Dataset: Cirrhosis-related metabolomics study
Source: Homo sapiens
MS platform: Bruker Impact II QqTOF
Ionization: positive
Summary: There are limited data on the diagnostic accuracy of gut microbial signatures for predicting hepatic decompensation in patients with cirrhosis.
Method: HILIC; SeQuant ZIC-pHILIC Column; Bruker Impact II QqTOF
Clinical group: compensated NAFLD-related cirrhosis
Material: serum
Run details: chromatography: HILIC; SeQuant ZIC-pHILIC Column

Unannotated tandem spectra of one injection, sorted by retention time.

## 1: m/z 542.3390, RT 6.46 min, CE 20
540.3674[9.5]
526.3301[9.3]
185.0743[5.4]
184.0718[100.0]
104.1079[99.6]
86.0966[5.2]

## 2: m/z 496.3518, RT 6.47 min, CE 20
478.3310[5.3]
185.0749[5.4]
184.0717[100.0]
104.1076[69.8]

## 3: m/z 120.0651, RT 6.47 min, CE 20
120.0658[100.0]
103.0633[58.3]

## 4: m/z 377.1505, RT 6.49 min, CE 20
377.1455[100.0]
264.2706[37.5]
243.0875[37.2]

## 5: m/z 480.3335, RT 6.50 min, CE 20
478.2924[6.8]
464.3121[7.6]
339.2901[8.2]
337.2741[8.5]
184.0716[45.1]
104.1081[100.0]
86.0973[7.3]

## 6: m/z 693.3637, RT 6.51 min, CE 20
693.3633[58.6]
480.2813[71.6]
464.2852[100.0]
462.2689[42.8]

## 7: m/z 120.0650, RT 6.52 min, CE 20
120.0646[100.0]
103.0639[21.1]

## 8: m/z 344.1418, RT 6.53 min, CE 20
309.1015[10.3]
198.9880[5.3]
180.9776[4.1]
129.1274[7.6]
112.1198[11.7]
111.1170[91.8]
70.0745[5.1]
69.0702[100.0]

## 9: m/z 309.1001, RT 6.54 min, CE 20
180.0867[100.0]
69.0696[48.6]

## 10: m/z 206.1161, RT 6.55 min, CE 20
206.1165[100.0]

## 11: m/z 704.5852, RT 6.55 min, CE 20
704.5812[23.6]
702.5677[5.5]
185.0741[8.9]
184.0716[100.0]

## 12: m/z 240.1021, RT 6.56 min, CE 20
240.1019[100.0]
